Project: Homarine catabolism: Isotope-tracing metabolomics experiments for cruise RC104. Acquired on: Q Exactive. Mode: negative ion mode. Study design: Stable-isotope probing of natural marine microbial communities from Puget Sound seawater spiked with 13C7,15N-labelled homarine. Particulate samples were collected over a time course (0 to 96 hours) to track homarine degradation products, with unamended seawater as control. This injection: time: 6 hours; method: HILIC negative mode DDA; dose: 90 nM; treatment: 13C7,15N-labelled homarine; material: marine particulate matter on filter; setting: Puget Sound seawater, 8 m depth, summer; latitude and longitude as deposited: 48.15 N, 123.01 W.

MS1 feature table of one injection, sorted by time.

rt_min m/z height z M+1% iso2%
18.33 61.0028 1.3e4 - - -
18.35 111.0550 6.1e4 - - -
18.35 138.0661 5.4e4 - - -
18.35 116.0241 3.3e4 - - -
18.35 187.0616 2.6e4 - - -
18.35 147.0301 1.5e4 - - -
18.35 107.0366 1.4e4 - - -
18.35 151.0614 1.4e4 - - -
18.35 200.9530 1.3e4 - - -
18.35 135.0188 1.2e4 - - -
18.37 188.9535 5.9e4 - - -
18.37 61.0364 2.0e4 - - -
18.37 271.9004 1.3e4 - - -
18.37 90.9322 1.3e4 - - -
18.39 304.9201 1.4e4 - - -
18.41 150.9583 4.2e4 - - -
18.41 212.0173 3.2e4 - - -
18.41 236.9141 1.6e4 - - -
18.41 115.0037 1.3e4 - - -
18.43 157.0106 1.5e4 - - -
18.48 135.0664 1.7e4 - - -
18.50 283.8796 1.7e4 - - -
18.50 237.1238 1.4e4 - - -
18.50 288.9577 1.2e4 - - -
18.52 222.9292 4.3e4 - - -
18.56 121.0507 8.0e4 - - -
18.56 61.1149 7.1e4 - - -
18.56 131.0351 7.0e4 - - -
18.56 61.0183 2.9e4 - - -
18.56 125.8990 1.4e4 - - -
18.58 162.9590 1.6e4 - - -
18.61 116.0340 1.7e4 - - -
18.61 211.0617 1.2e4 - - -
18.63 212.1322 3.3e4 - - -
18.63 121.0282 2.9e4 - - -
18.63 273.9248 1.8e4 - - -
18.63 92.9743 1.5e4 - - -
18.65 282.8975 1.5e4 - - -
18.65 117.0908 1.3e4 - - -
18.67 356.8937 2.1e4 - - -
18.67 257.9210 1.3e4 - - -
18.69 61.0255 1.5e4 - - -
18.69 145.0971 1.5e4 - - -
18.71 61.0003 8.5e4 - - -
18.71 203.9282 3.1e4 - - -
18.71 274.9089 2.0e4 - - -
18.73 133.9839 8.8e4 - - -
18.73 61.1149 6.9e4 - - -
18.73 157.0102 1.4e4 - - -
18.76 155.9992 1.8e4 - - -
18.76 135.0188 1.6e4 - - -
18.76 115.0136 1.3e4 - - -
18.76 219.0881 1.3e4 - - -
18.78 118.0397 7.4e4 - - -
18.78 214.9330 4.3e4 - - -
18.78 141.0294 1.5e4 - - -
18.80 288.8975 1.3e4 - - -
18.80 246.4137 1.2e4 - - -
18.82 61.0165 3.9e4 - - -
18.82 121.0282 3.5e4 - - -
18.82 61.9980 3.2e4 - - -
18.82 76.0026 2.2e4 - - -
18.82 137.0538 1.4e4 - - -
18.84 134.9599 1.6e4 - - -
18.84 307.8944 1.5e4 - - -
18.87 179.0565 1.9e4 - - -
18.87 211.9115 1.5e4 - - -
18.87 165.0183 1.3e4 - - -
18.87 181.9579 1.3e4 - - -
18.88 107.0431 8.0e4 - - -
18.88 200.0568 1.3e4 - - -
18.92 157.0108 1.8e4 - - -
18.92 324.8824 1.7e4 - - -
18.92 61.1154 1.5e4 - - -
18.95 159.0302 1.6e4 - - -
18.95 171.1381 1.5e4 - - -
18.95 229.9150 1.4e4 - - -
18.95 205.0726 1.4e4 - - -
18.99 61.0167 3.5e4 - - -
18.99 306.8995 1.4e4 - - -
18.99 143.0701 1.3e4 - - -
18.99 148.0617 1.2e4 - - -
19.01 98.9655 7.9e4 - - -
19.01 199.1695 1.9e4 - - -
19.01 212.0256 1.6e4 - - -
19.01 261.9127 1.5e4 - - -
19.01 240.9457 1.3e4 - - -
19.04 61.0254 2.0e4 - - -
19.04 158.9553 1.3e4 - - -
19.04 193.9722 1.3e4 - - -
19.08 107.0366 2.1e4 - - -
19.08 135.0664 1.7e4 - - -
19.08 177.0408 1.3e4 - - -
19.08 93.0444 1.3e4 - - -
19.10 141.9652 2.4e4 - - -
19.10 293.1757 1.6e4 - - -
19.12 61.1148 1.1e5 - - -
19.12 61.0008 9.6e4 - - -
19.12 212.8740 5.9e4 - - -
19.12 211.2788 5.4e4 - - -
